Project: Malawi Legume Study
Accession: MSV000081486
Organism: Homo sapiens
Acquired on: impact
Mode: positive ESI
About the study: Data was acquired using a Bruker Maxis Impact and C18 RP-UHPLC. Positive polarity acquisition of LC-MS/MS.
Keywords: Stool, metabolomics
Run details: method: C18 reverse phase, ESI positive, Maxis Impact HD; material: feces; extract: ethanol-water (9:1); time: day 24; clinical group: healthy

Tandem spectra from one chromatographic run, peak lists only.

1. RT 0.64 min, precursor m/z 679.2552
159.0773 (39), 207.8226 (45), 328.0099 (35), 337.1052 (538), 338.1072 (167), 338.3086 (37), 365.0789 (37), 365.1369 (999), 365.6604 (48), 366.0984 (66), 366.1377 (320), 367.1370 (37), 374.8819 (44), 386.8996 (51), 445.1894 (41), 455.9203 (37), 490.9774 (35), 525.1642 (49), 552.5106 (45), 560.5012 (37), 567.6030 (56), 600.5987 (58)

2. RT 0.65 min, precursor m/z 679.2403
217.2480 (46), 278.9616 (37), 284.8198 (44), 337.1022 (693), 338.1037 (172), 339.1155 (63), 365.1342 (999), 366.1418 (302), 368.1409 (38), 374.1194 (41), 378.9693 (40), 390.1367 (44), 404.9168 (60), 445.8043 (40), 464.9854 (49), 488.4762 (38), 517.9094 (49), 551.4720 (44), 558.9133 (37), 603.4211 (61), 618.8677 (40), 677.3080 (37)

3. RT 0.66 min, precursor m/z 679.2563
164.0820 (21), 236.9434 (28), 251.2315 (22), 296.1743 (22), 301.1254 (22), 329.0793 (31), 337.0464 (40), 337.1048 (430), 338.1097 (89), 365.1365 (999), 366.1335 (221), 370.1603 (29), 384.0325 (24), 405.0196 (25), 434.7058 (24), 478.0769 (26), 510.0743 (33), 545.1177 (28), 557.3107 (27), 570.5273 (33), 577.5927 (43), 648.9772 (26)

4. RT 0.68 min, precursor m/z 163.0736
97.9901 (69), 105.0336 (899), 106.0372 (62), 120.0821 (172), 127.0365 (96), 138.9916 (90), 139.0352 (107), 139.9794 (79), 143.0035 (69), 153.0376 (138), 163.0725 (999)

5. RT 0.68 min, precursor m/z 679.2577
138.0514 (41), 166.0083 (34), 226.1902 (34), 234.9610 (32), 243.1028 (33), 305.1185 (27), 337.1065 (622), 337.2374 (27), 338.1085 (121), 365.0291 (62), 365.0830 (27), 365.1375 (999), 366.1037 (26), 366.1372 (246), 367.1381 (79), 368.1451 (33), 480.9991 (30), 527.6010 (35), 537.8893 (41), 558.1384 (35), 582.0157 (29), 624.1506 (27)

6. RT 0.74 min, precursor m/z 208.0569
84.9554 (74), 106.0375 (107), 106.9674 (59), 116.0562 (100), 121.0868 (71), 129.0532 (93), 131.0798 (59), 135.0478 (85), 144.0464 (109), 147.9853 (74), 158.0239 (76), 161.0320 (83), 162.0158 (59), 162.0553 (999), 163.0537 (121), 165.0929 (90), 165.1138 (62), 180.0907 (104), 184.9724 (64), 190.0469 (247), 197.0154 (62), 198.0182 (76)

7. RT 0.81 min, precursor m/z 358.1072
105.0331 (69), 116.0688 (97), 127.0359 (100), 132.0463 (86), 139.1203 (107), 163.0737 (999), 163.1169 (118), 179.0307 (100), 182.9949 (83), 183.1489 (111), 185.1653 (83), 197.0033 (93), 201.1127 (104), 215.1377 (100), 233.9187 (131), 259.8516 (86), 262.0351 (107), 262.9945 (80), 275.0756 (69), 292.9464 (83), 303.9916 (80), 318.1936 (69)

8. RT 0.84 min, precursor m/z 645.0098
149.0599 (500), 160.9913 (190), 187.0531 (190), 215.0207 (233), 278.0045 (345), 315.1172 (198), 333.1526 (250), 337.1059 (999), 337.2061 (181), 338.0705 (198), 365.1385 (215), 403.6537 (198), 442.9869 (207), 462.9700 (207), 481.9392 (190), 492.5262 (241), 520.8522 (224), 529.0419 (181), 532.6417 (293), 543.0179 (215), 642.2787 (250), 645.0131 (620)

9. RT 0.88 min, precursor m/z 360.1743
105.0360 (130), 106.0339 (64), 125.0923 (112), 127.0280 (74), 153.0712 (64), 163.0741 (999), 164.0852 (74), 175.1075 (56), 177.0142 (56), 197.0415 (132), 217.9827 (64), 223.0894 (76), 230.0815 (58), 230.1547 (58), 257.0827 (48), 260.9408 (61), 265.1360 (51), 278.9855 (64), 321.1561 (46), 322.0983 (48), 352.1959 (48), 358.1769 (46)

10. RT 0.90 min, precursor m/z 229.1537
86.0979 (313), 95.0512 (57), 97.9893 (62), 105.0316 (57), 116.0700 (999), 121.9705 (49), 126.0333 (72), 169.1212 (88), 172.0711 (62), 178.0209 (67), 181.9495 (96), 193.1542 (78), 197.0118 (44), 199.0592 (47), 200.9993 (78), 201.0476 (101), 211.1307 (52), 215.0265 (62), 219.2041 (96), 229.1512 (668)

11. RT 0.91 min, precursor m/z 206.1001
118.0654 (84), 132.0801 (41), 143.0735 (30), 144.0800 (90), 146.0594 (346), 147.0622 (31), 159.0918 (43), 170.0630 (20), 188.0697 (999), 189.0742 (86)

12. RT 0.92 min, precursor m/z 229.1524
84.9603 (68), 86.0949 (758), 98.9687 (71), 99.0424 (95), 105.0373 (82), 106.0395 (78), 116.0707 (707), 117.0901 (99), 145.9302 (54), 149.0605 (95), 181.9515 (153), 185.1666 (54), 186.9473 (58), 193.0501 (95), 193.1275 (105), 215.0229 (116), 219.8317 (78), 220.0215 (65), 226.1061 (126), 229.1553 (999)
